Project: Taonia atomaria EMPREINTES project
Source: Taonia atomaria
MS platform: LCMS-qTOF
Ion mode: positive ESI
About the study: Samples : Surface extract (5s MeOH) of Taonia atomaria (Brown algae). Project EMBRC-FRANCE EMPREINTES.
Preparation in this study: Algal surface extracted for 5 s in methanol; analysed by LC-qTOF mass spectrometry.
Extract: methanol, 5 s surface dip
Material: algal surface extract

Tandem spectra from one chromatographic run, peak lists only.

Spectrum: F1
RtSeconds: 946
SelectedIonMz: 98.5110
moz: [97.0073, 92.9858, 78.9952, 74.9746, 70.0639, 60.0424, 59.0473, 58.0263, 57.0425, 56.9623, 55.0518, 54.0314]
i: [251, 40, 22, 64, 43, 531, 324, 32, 31, 999, 139, 21]

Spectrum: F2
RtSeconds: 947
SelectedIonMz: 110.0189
moz: [110.0215, 108.0811, 106.0158, 105.0152, 97.9319, 97.0287, 96.0095, 95.0726, 95.0119, 93.0572, 90.9477, 88.0223, 87.0037, 81.9367, 77.9978, 72.9359, 71.0594, 70.0387, 68.9919, 56.9622, 54.0318]
i: [21, 23, 55, 318, 23, 38, 999, 28, 133, 24, 57, 25, 803, 40, 114, 55, 163, 44, 24, 56, 21]

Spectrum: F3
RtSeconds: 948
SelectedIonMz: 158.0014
moz: [148.0186, 143.0135, 140.9522, 133.9751, 131.9750, 125.0030, 120.0235, 116.9764, 115.9642, 113.9643, 113.0366, 110.9593, 108.9586, 106.9920, 105.0383, 104.0310, 102.1278, 97.9910, 97.0076, 85.0641, 83.0488, 78.9962, 74.9365, 72.9852, 63.0005, 58.0629, 57.0677, 56.9624]
i: [45, 33, 40, 57, 94, 492, 65, 171, 55, 44, 49, 34, 36, 323, 45, 35, 33, 30, 999, 48, 29, 111, 29, 42, 42, 380, 61, 289]

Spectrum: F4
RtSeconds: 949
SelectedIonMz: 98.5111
moz: [97.0080, 83.0847, 82.0641, 78.9959, 71.0599, 60.0424, 59.0471, 57.0428, 56.9624, 55.0519]
i: [865, 42, 57, 97, 34, 839, 381, 50, 999, 117]

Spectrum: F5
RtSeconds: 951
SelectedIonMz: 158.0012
moz: [148.0194, 143.0131, 140.9517, 133.9753, 131.9749, 126.9698, 125.0030, 123.1169, 122.0423, 120.0238, 116.9768, 115.9643, 114.0446, 113.9640, 113.0365, 108.9583, 106.9921, 102.1276, 97.0077, 85.0640, 81.0690, 78.9962, 72.9855, 63.0006, 60.0425, 58.0630, 57.0678, 56.9624]
i: [49, 43, 51, 56, 80, 34, 534, 51, 32, 71, 147, 38, 39, 32, 42, 49, 281, 32, 999, 65, 43, 84, 37, 44, 31, 437, 44, 296]

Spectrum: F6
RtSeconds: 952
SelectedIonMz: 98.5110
moz: [97.0076, 83.0853, 78.9965, 74.9741, 70.0634, 60.0423, 59.0472, 56.9627, 55.0517, 53.0353]
i: [925, 77, 57, 63, 36, 999, 282, 610, 157, 27]

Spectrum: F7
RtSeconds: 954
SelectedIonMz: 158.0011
moz: [148.0191, 143.0138, 133.9755, 131.9744, 126.9695, 125.0030, 123.1178, 120.0237, 117.0001, 116.9765, 115.9636, 113.9639, 113.0365, 108.9580, 106.9920, 105.0385, 102.1284, 99.0443, 97.0075, 88.9805, 85.0642, 78.9964, 72.9853, 63.0004, 60.0425, 58.0629, 57.0677, 56.9624]
i: [45, 54, 42, 66, 29, 561, 52, 89, 30, 177, 44, 39, 75, 34, 366, 48, 30, 34, 999, 28, 50, 80, 55, 50, 35, 451, 60, 353]

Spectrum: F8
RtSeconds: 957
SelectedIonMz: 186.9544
moz: [166.0296, 165.0353, 162.0081, 157.0036, 148.9622, 148.0188, 146.9612, 143.9975, 142.9681, 138.9917, 138.0342, 131.9752, 130.0084, 128.9505, 125.9868, 125.0025, 121.9669, 120.9807, 120.0242, 118.9674, 116.9732, 106.9922, 104.0280, 102.9703, 97.0080, 84.9590, 62.9273, 55.9316]
i: [702, 44, 190, 86, 38, 346, 48, 48, 38, 798, 87, 71, 158, 46, 90, 65, 136, 202, 75, 37, 52, 54, 54, 129, 92, 999, 38, 46]

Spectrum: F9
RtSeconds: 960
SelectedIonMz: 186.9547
moz: [174.9858, 166.0298, 165.9841, 162.0080, 157.0028, 150.0150, 148.9621, 148.0193, 146.9611, 143.9975, 141.9586, 138.9920, 138.0346, 131.9749, 130.0084, 128.9511, 126.9709, 125.9867, 125.0029, 121.9668, 120.9810, 120.0235, 116.9728, 104.0291, 102.9702, 97.0079, 84.9591, 56.9623]
i: [35, 572, 73, 123, 106, 31, 33, 282, 39, 58, 32, 712, 78, 54, 88, 32, 32, 111, 44, 108, 103, 42, 57, 41, 93, 99, 999, 48]

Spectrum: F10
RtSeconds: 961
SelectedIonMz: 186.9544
moz: [174.9854, 166.0301, 165.9830, 162.0077, 157.0025, 150.9566, 148.9621, 148.0191, 146.9619, 143.9975, 138.9919, 138.0352, 131.9749, 130.0078, 126.9699, 125.9866, 125.0033, 121.9662, 120.9812, 118.9676, 116.9730, 114.9727, 106.9918, 102.9703, 97.0080, 86.0178, 84.9591, 55.9320]
i: [54, 523, 82, 160, 92, 32, 46, 295, 55, 46, 860, 67, 49, 117, 44, 69, 60, 149, 179, 34, 40, 31, 66, 111, 119, 44, 999, 60]
